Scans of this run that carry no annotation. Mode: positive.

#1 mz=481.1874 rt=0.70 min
97.0246	24
182.0811	24
182.9683	25
199.0803	27
211.0621	31
249.8532	26
368.0757	26
384.3185	24
399.4494	33
407.9378	23
421.1784	34
422.1635	32
478.7054	29
481.1890	1000

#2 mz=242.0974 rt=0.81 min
81.0718	101
100.0717	86
108.0439	74
113.0687	65
128.0609	110
134.1121	92
174.0061	47
176.9850	53
178.9974	50
201.0006	62
242.0979	1000

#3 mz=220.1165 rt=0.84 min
90.0524	192
98.0234	54
116.0316	51
132.1010	62
144.9987	25
149.0403	27
153.0440	25
173.1254	57
184.0932	59
202.1072	198
205.1906	26
217.1082	47
218.1044	28
220.1157	1000

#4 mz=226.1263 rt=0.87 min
87.0470	171
103.0388	220
121.0481	93
125.9842	67
133.0288	71
134.0863	58
137.0444	67
163.0928	728
176.0201	63
191.0943	112
201.9369	65
207.0438	63
207.9868	69
209.1015	1000

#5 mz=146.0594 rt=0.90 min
104.0692	50
111.0442	80
116.9863	54
118.0636	78
128.0507	144
129.0443	95
133.0261	50
134.0273	83
136.0354	87
137.0309	76
140.0305	69
141.0048	59
143.0414	104
146.0582	1000

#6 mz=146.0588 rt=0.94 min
100.1147	97
118.0645	60
120.9806	46
122.0209	92
124.0133	65
125.0233	159
128.0501	76
133.0336	67
134.0321	146
146.0591	1000

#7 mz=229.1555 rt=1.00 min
109.0989	347
134.0401	480
136.9292	307
141.9609	307
145.9256	333
146.0937	427
154.0031	293
154.0864	480
179.1060	333
182.1170	1000
192.0385	467
204.9572	493
211.1031	414
218.1284	373

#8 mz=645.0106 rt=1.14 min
199.0275	809
217.1158	571
271.0370	714
355.7310	595
378.8230	595
393.8987	619
394.8176	595
420.1124	690
443.1638	690
444.0759	643
465.9270	547
563.0219	1000
640.9967	619
645.0103	762

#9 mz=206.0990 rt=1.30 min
117.0684	98
118.0655	196
132.0759	82
141.0746	66
142.9498	110
144.0840	107
146.0599	603
176.9644	54
181.9876	98
188.0692	1000
188.8262	50
189.0686	73
191.9672	85
193.0247	91

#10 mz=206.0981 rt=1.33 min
91.0559	28
115.0542	69
117.0568	49
118.0636	94
128.0591	28
132.0824	33
144.0817	93
146.0589	197
158.9742	23
159.0940	67
188.0262	32
188.0692	1000
189.0735	146
190.0773	28

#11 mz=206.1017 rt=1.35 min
118.0624	91
132.0805	66
144.0448	30
144.0793	54
146.0590	362
148.9583	23
159.0904	102
160.0387	23
160.0725	27
170.0578	90
178.0092	23
187.8624	25
188.0689	1000
189.0719	143

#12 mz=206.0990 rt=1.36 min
118.0650	65
130.0663	57
132.0714	36
144.0789	117
145.0824	39
146.0601	276
147.0632	34
159.0878	52
170.0600	29
188.0697	1000
189.0721	138

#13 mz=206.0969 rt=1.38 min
104.9836	25
118.0653	67
119.0694	33
132.0799	42
142.0678	53
143.0721	87
144.0786	145
145.0859	35
146.0596	372
147.0630	38
159.0902	86
170.0579	89
188.0704	1000
189.0750	151

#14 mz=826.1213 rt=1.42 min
132.0764	106
146.0582	193
205.0972	371
281.1068	103
349.8438	103
440.1297	93
518.0012	93
607.0092	122
622.0282	1000
623.0389	224
630.3333	106
644.0045	140
655.6907	100
742.0493	93

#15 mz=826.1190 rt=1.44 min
188.0502	125
205.0960	271
210.9160	98
409.0369	119
461.1311	98
540.0038	132
601.1085	95
618.2045	132
622.0352	1000
623.0331	224
676.1354	108
690.9905	92
697.9559	92
728.9087	142

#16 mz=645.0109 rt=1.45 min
85.0280	575
188.0676	625
207.9923	575
242.9217	550
306.9309	625
383.1424	650
423.3177	1000
480.1262	825
492.2397	775
497.9953	700
582.9039	825
597.0802	650
601.0803	650
643.0150	475

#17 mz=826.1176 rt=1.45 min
188.0719	235
205.0962	347
267.9423	105
271.9199	122
331.9591	119
392.0515	150
446.0228	116
455.9838	116
622.0341	1000
623.0203	139
633.0333	105
654.5746	102
698.4433	99
724.5052	139

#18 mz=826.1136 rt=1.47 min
118.0631	89
188.0693	296
189.0699	93
205.0967	133
300.0332	96
320.0009	89
358.8699	86
371.9704	77
389.9621	93
455.9728	74
494.8755	99
622.0271	1000
623.0472	105
823.2405	83

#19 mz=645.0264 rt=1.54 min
130.0627	550
278.9078	383
297.9600	533
300.0970	383
301.0824	400
303.8237	517
324.0909	550
347.6815	550
400.7686	683
443.4438	700
482.9163	467
532.5275	433
566.9316	617
645.0270	1000

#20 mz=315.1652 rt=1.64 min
85.0272	73
131.0601	73
136.0773	110
136.9271	64
146.0911	64
159.0742	61
170.1006	73
188.1297	55
198.0893	101
268.1664	88
295.0928	58
297.1648	82
298.9097	125
315.1660	1000

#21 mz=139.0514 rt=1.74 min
98.9537	32
100.0271	94
104.0306	43
109.0505	96
116.9610	46
119.0013	52
126.0428	194
126.9849	42
135.0490	154
137.0125	40
139.0519	1000

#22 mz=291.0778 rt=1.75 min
126.1318	53
159.0005	57
166.1186	65
177.0440	72
207.0478	50
223.0149	53
227.2029	50
231.0831	57
231.1039	53
248.0492	77
265.0976	93
266.0974	53
289.0866	785
291.0807	1000

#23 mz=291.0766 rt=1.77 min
178.0495	98
189.0374	60
193.1000	52
195.0546	122
207.1371	52
213.0856	64
221.0751	76
231.0822	132
239.0794	124
265.1030	54
275.1396	56
276.0451	52
289.0878	1000
291.0737	892

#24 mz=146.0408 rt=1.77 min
89.0583	39
91.0233	45
98.9757	39
113.0361	297
114.9696	68
117.0298	52
120.0257	45
126.0434	400
132.0395	78
132.9602	36
133.0327	164
135.0463	46
142.0398	177
146.0416	1000

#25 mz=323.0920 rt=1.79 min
145.0194	133
163.0279	287
190.0502	44
207.0558	133
226.1153	56
233.0715	200
250.1239	49
251.0800	298
263.0737	46
277.0934	1000
278.0984	98
283.0575	54
295.0990	71
303.1334	48

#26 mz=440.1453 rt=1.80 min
159.0286	361
168.0518	410
180.1125	482
240.0707	410
245.1252	482
249.0804	410
273.0973	373
278.0745	373
312.8374	349
330.1057	1000
331.1146	397
377.1409	434
388.0975	446
391.7862	506

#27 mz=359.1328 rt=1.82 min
103.1410	391
144.0446	379
171.0351	368
175.0368	379
239.1309	379
243.0182	414
249.0726	460
259.0496	437
269.1054	1000
291.0835	437
312.2007	402
313.0565	759
349.0219	379
350.1201	425

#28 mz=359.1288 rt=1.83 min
97.0311	68
126.9704	103
172.0376	61
269.0163	58
269.0959	187
278.0979	89
305.1421	70
310.1977	70
313.0493	70
329.1191	65
335.1100	61
357.1771	67
357.2506	63
359.1268	1000

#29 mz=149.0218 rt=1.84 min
120.9957	30
121.0269	187
122.0409	45
132.0029	114
136.9587	30
143.0482	31
149.0222	1000

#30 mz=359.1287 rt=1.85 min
127.0411	106
157.0122	111
159.0334	63
173.0477	69
175.1522	96
181.0294	63
251.0801	63
269.0939	255
278.1013	130
283.0402	73
285.9481	75
317.1461	77
346.8547	79
359.1285	1000

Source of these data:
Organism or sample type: Homo sapiens
Instrument: maXis
Study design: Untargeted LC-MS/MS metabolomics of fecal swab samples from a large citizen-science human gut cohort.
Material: feces
Extract: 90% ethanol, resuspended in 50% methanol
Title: AmericanGut3K dataset
Tags: Fecal
